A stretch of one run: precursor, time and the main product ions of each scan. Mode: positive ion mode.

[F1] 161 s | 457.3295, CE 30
Dominant: [457.3291]
Trace: [304.2166]

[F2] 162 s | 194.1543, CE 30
Dominant: [194.1541]
Trace: [98.0600	104.0708	129.0731	135.0443]

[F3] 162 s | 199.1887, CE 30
Dominant: [199.1889]
Trace: [74.0963]

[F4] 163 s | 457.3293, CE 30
Dominant: [457.3292]
Minor: [212.7296]
Trace: [304.2167	328.0362]

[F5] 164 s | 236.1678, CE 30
Dominant: [104.0708]
Major: [219.0478	236.1680]
Minor: [133.1047	141.0004	171.1202]
Trace: [105.0728	135.0837	139.8378	143.0885	215.9950	219.1880]

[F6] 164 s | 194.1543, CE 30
Dominant: [194.1541]
Trace: [98.0600	104.0708	129.0730	135.0441]

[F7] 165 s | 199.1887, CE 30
Dominant: [199.1888]
Trace: [74.0964]

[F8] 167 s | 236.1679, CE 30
Dominant: [104.0708]
Major: [219.0480	236.1681]
Minor: [133.1042	135.0838	141.0004	171.1198]
Trace: [95.0490	100.9730	105.0736	121.0678	143.0891	218.1594	219.1930]

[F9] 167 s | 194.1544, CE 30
Dominant: [194.1541]
Trace: [98.0600	104.0707	129.0738	135.0441]

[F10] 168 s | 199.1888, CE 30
Dominant: [199.1889]
Trace: [74.0964	80.9480]

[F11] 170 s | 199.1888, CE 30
Dominant: [199.1889]
Trace: [74.0966	100.0760]

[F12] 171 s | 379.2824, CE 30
Dominant: [379.2823]

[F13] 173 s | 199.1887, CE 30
Dominant: [199.1888]
Trace: [74.0966	85.1013	113.0962]

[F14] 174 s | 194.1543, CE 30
Dominant: [194.1541]
Trace: [98.0601	104.0707	129.0728	135.0442]

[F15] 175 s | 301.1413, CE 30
Dominant: [301.1424]
Trace: [219.2049]

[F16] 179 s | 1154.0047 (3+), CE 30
Dominant: [86.0965	372.1591]
Major: [354.1483	390.1696	485.2432]
Minor: [120.0809	176.0378	187.1443	197.1287	215.1394	261.1272	289.1217	308.1608	373.1617	486.2462	503.2529	604.3007	1230.7753	1304.2975	1304.7996	1479.8668	1480.3650]

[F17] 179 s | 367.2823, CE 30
Dominant: [367.2822]
Trace: [367.1743	367.3908]

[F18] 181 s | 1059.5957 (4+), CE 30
Dominant: [70.0653	409.2197]
Major: [72.0809	86.0966	120.0809	129.1023	183.1494	197.1288	211.1443	425.2403	508.2878	650.3631	778.4216	786.4270	786.9314	835.9642	836.4631	964.5024	965.5028	1147.6174	1210.6399]
Minor: [169.1337]

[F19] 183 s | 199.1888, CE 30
Dominant: [199.1889]
Trace: [74.0963]

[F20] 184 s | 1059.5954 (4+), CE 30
Dominant: [70.0653]
Major: [72.0809	86.0965	120.0809	129.1022	183.1493	197.1286	211.1442	409.2198	425.2398	964.5001]
Minor: [169.1335	175.1190	298.1418	310.2121	358.2125	508.2877	650.3614	786.4248	835.9597	836.4620	1147.6171]

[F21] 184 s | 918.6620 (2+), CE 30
Dominant: [221.1537]
Major: [165.0911	583.4152	601.4251]
Minor: [119.0856	121.1013	133.1011	145.1013	159.1169	181.1221	203.1432	222.1573	367.2628	491.3522	584.4180	602.4285]
Trace: [93.0702	105.0700	107.0854	147.0808	157.1012	287.2006]

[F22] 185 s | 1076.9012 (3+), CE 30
Dominant: [86.0965	291.0645	404.1488]
Major: [376.1535	489.2784	503.2166	675.3581	685.3219	774.4098	873.4942]
Minor: [159.0919	176.0378	201.1231	276.1552	358.1429	405.1508	432.2563	572.2377	590.2502	676.3588	775.4063	1073.6101]

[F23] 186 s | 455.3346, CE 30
Dominant: [455.3346]
Trace: [113.8383]

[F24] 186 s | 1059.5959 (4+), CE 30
Dominant: [70.0653	409.2197]
Major: [72.0809	86.0965	120.0810	129.1024	183.1495	197.1289	211.1443	310.2133	425.2400	508.2886	650.3616	786.4261	786.9293	835.9616	836.4592	964.5006	1147.6183	1210.6417]
Minor: [358.2132	1063.5756]

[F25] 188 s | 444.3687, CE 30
Dominant: [104.9926	219.1900	328.2271	352.8078	370.7814]

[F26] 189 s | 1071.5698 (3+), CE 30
Dominant: [86.0965	291.0647	376.1535	404.1488]
Major: [489.2783	503.2171	675.3582	685.3229	774.4056]
Minor: [159.0918	176.0378	201.1235	358.1432	405.1518	432.2574	504.2202	572.2388	590.2495	676.3614	775.4062	873.4937	1073.6101]

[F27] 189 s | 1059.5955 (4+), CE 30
Dominant: [70.0653	409.2198]
Major: [72.0810	86.0965	120.0809	129.1023	183.1494	197.1285	211.1440	425.2395	508.2878	579.3242	650.3635	778.4216	786.4265	786.9310	835.9626	836.4612	964.5013	965.5020	1147.6125	1210.6376]

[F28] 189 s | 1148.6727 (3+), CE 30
Dominant: [86.0964	356.1638]
Major: [273.1269	374.1742	469.2478]
Minor: [120.0808	187.1440	197.1284	215.1390	338.1534	357.1671	470.2513	487.2583	588.3060	639.3159	657.3270	820.3909	1230.7670	1304.2988	1304.7998	1479.8678	1480.3660]

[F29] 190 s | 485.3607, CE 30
Dominant: [485.3606]
Trace: [121.3339	213.5283]

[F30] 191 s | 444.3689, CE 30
Dominant: [304.2206]
Major: [71.0993	82.9557	387.8669	433.7009]

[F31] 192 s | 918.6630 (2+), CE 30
Dominant: [221.1538	601.4256]
Major: [165.0912	583.4153]
Minor: [119.0857	121.1014	133.1014	145.1013	159.1170	181.1223	203.1433	222.1573	367.2632	491.3520	584.4184	602.4292]
Trace: [93.0700	107.0855	147.0807	151.0754	157.1012	287.2012]

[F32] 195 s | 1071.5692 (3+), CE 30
Dominant: [86.0965	388.1538]
Major: [360.1577	487.2226	489.2784	556.2439	669.3281	675.3581	758.3754	774.4257]
Minor: [72.0809	120.0809	159.0918	275.0698	276.1558	432.2568	574.2537	676.3604	759.3791	873.4943	944.4546	1073.6096]

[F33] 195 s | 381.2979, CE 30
Dominant: [381.2978]
Trace: [95.3197]

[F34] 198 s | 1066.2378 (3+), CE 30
Dominant: [86.0965	388.1539]
Major: [360.1589	487.2222	489.2786	556.2437	669.3285	675.3579]
Minor: [72.0809	159.0916	258.1234	275.0695	329.1610	389.1568	432.2577	574.2537	676.3579	687.3379	758.3757	774.4264	873.4935	1073.6105]

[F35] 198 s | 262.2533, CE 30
Dominant: [262.2532]
Trace: [262.3191]

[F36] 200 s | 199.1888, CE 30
Dominant: [199.1889]
Trace: [74.0964]

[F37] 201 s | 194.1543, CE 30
Dominant: [194.1542]
Trace: [98.0601	104.0707	129.0731	135.0443]

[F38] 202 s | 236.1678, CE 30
Dominant: [104.0708]
Major: [219.0475	236.1681]
Minor: [133.1044	135.0834	141.0008	143.0891	171.1199]
Trace: [105.0732	115.0938	121.0685	130.8587	153.8605	185.1628	219.1986]

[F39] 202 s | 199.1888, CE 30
Dominant: [199.1888]
Trace: [74.0964	100.0756]

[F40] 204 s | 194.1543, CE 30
Dominant: [194.1541]
Trace: [98.0599	104.0707	129.0730	135.0443]

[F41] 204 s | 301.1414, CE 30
Dominant: [301.1422]
Trace: [214.8906]

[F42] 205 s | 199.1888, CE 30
Dominant: [199.1889]
Trace: [74.0966	100.0756]

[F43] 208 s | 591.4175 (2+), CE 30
Dominant: [591.4175]
Trace: [147.8472]

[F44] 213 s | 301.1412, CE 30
Dominant: [301.1438]
Trace: [106.0653	123.0124	132.9668	237.0358	279.8056]

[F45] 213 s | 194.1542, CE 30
Dominant: [194.1541]
Trace: [98.0603	104.0706	129.0726	135.0441]

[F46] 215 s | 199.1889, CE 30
Dominant: [199.1889]
Trace: [74.0967]

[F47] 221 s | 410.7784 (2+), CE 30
Dominant: [184.0736]
Minor: [86.0965	303.2323	359.2585	410.7777	637.4838]
Trace: [79.0545	81.0700	93.0701	95.0856	104.1072	107.0855	121.1015	125.0000	175.1486	179.1432	185.0772	205.1590	280.6721	305.2487	361.2745	638.4873]

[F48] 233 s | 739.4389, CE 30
Dominant: [71.9962	219.2014	508.6342]

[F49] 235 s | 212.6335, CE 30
Dominant: [141.0008]
Major: [101.4212	132.6373]

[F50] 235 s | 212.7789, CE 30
Dominant: [108.3983]

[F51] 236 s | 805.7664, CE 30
Dominant: [184.0736]
Minor: [76.4126	143.0735	185.0767	217.5853]

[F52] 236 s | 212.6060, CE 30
Dominant: [141.0009]
Minor: [127.7394	138.6022	168.1069	205.6326]

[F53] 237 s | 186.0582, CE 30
Dominant: [186.0583]
Minor: [106.0653]
Trace: [93.0576	168.0479]

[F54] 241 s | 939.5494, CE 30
Dominant: [629.2252	661.2513]
Minor: [497.1820	524.1694	528.2040	556.1961	569.2041	597.1989	647.2354]
Trace: [468.1826	496.1753	514.1850	515.1945	529.2086	530.2177	553.2093	557.2026	585.2344	587.2147	601.2317	646.2301	939.5501]

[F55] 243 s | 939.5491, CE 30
Dominant: [556.1960	629.2248	661.2509]
Minor: [497.1821	524.1685	569.2038	597.1986]
Trace: [496.1749	514.1844	515.1931	528.2050	529.2082	553.2103	555.1880	557.2018	574.2047	585.2327	587.2144	601.2313	646.2275	647.2355	939.5496]

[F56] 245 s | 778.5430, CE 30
Dominant: [184.0736]
Minor: [86.0965	125.0001	778.5388]
Trace: [79.0544	81.0700	93.0701	95.0857	104.1072	107.0857	109.1014	121.1014	133.1015	135.1172	321.2430	335.2588	599.4694]

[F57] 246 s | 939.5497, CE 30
Dominant: [556.1960]
Major: [629.2249]
Minor: [497.1824	569.2040]
Trace: [496.1743	524.1671	574.2063	587.2148	597.1998	661.2502	939.5483]

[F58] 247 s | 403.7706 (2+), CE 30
Dominant: [333.2609]
Major: [333.7625	349.2746]
Minor: [79.0544	81.0700	93.0700	95.0857	107.0858	121.1010	179.1434	203.1538	247.2059	261.2220	331.2638	405.3008]
Trace: [109.1014	133.1015	135.1170	166.1357	304.2652	350.2786	387.2903]

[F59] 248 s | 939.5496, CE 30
Dominant: [556.1960]
Major: [629.2249]
Minor: [497.1825	569.2042	661.2510]
Trace: [496.1736	515.1929	524.1675	541.1713	557.2007	574.2068	587.2154	597.1995	601.1924	939.5530]

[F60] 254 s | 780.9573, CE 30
Dominant: [184.0735]
Minor: [86.0965	125.0000]
Trace: [104.1072]

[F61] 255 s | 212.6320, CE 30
Dominant: [71.0187	91.8607	141.0005	178.9998]
Major: [71.0041]

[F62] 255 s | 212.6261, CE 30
Dominant: [141.0009	203.8622]

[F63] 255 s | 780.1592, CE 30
Dominant: [184.0736]
Minor: [86.0966	125.0000]
Trace: [104.1072]

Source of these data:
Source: Arabidopsis thaliana
Instrument: Thermo Q Exactive HF hybrid Orbitrap
Material: plant tissue
Method: lipidomics, CSH C18, positive mode
Data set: Arabidopsis Nit1 knockout metabolomics
